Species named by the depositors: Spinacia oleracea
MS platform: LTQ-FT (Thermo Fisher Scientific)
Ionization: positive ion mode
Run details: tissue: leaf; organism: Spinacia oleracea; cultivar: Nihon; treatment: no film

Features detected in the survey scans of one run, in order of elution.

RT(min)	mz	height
27.78	460.680	7.3e3
27.80	957.472	1.4e4
27.80	1120.557	8.0e3
27.83	266.233	7.2e3
27.86	600.296	2.4e4
27.86	503.338	2.0e4
27.86	812.417	2.0e4
27.89	1236.075	1.4e4
27.89	1089.514	1.0e4
27.92	350.117	2.7e4
27.95	373.140	9.8e3
27.98	1100.479	1.4e4
28.01	998.256	2.4e4
28.01	614.270	1.9e4
28.01	308.001	1.2e4
28.01	394.893	1.1e4
28.01	502.585	1.0e4
28.01	460.707	1.0e4
28.04	359.733	8.8e3
28.04	523.109	7.3e3
28.06	552.824	1.8e4
28.06	1105.624	1.4e4
28.06	502.569	1.3e4
28.06	921.354	1.1e4
28.09	825.429	2.9e4
28.09	971.488	1.7e4
28.09	957.473	1.3e4
28.09	691.018	8.1e3
28.12	661.360	9.0e3
28.15	691.064	1.7e4
28.15	614.278	1.6e4
28.15	309.998	1.4e4
28.15	502.598	1.1e4
28.15	541.618	7.5e3
28.21	502.565	1.1e4
28.21	394.877	1.1e4
28.21	913.478	7.9e3
28.24	350.117	2.4e4
28.24	1075.535	1.3e4
28.24	812.420	1.2e4
28.24	649.396	9.5e3
28.24	1092.561	8.2e3
28.24	394.906	8.0e3
28.24	781.438	7.3e3
28.27	1324.621	2.5e4
28.27	1145.540	9.5e3
28.27	551.854	9.4e3
28.30	1105.659	1.1e4
28.30	1249.588	1.0e4
28.36	421.207	1.5e4
28.36	438.234	9.5e3
28.36	394.883	9.0e3
28.39	541.282	2.0e4
28.39	469.354	1.6e4
28.41	266.233	7.7e3
28.44	1113.375	1.5e4
28.44	921.391	1.4e4
28.44	1062.965	9.5e3
28.44	810.624	8.6e3
28.46	236.184	2.2e4
28.46	763.404	1.4e4
28.46	394.887	1.2e4
28.46	425.264	1.0e4
28.46	368.562	8.4e3
28.49	691.065	1.9e4
28.49	789.786	1.6e4
28.49	552.854	1.6e4
28.49	308.001	1.3e4
28.49	502.595	1.3e4
28.49	460.714	1.2e4
28.49	376.033	7.3e3
28.51	552.832	1.3e4
28.51	425.275	1.1e4
28.51	1175.552	9.9e3
28.51	810.792	8.7e3
28.51	1086.237	7.3e3
28.54	614.279	2.3e4
28.54	552.846	2.1e4
28.54	789.771	1.9e4
28.54	921.406	1.5e4
28.54	1105.665	1.4e4
28.54	394.898	9.3e3
28.54	1055.198	7.9e3
28.57	1069.159	2.4e4
28.57	394.893	1.5e4
28.57	460.707	1.4e4
28.57	1105.650	1.2e4
28.57	1077.468	1.1e4
28.57	425.260	1.1e4
28.57	535.088	8.3e3
28.57	368.554	8.2e3
28.57	368.571	7.7e3
28.60	614.270	2.5e4
28.60	425.269	1.5e4
28.60	502.589	1.5e4
28.60	1127.220	1.2e4
28.60	368.567	1.0e4
28.60	1078.470	7.8e3
28.63	236.184	2.4e4
28.63	614.287	1.1e4
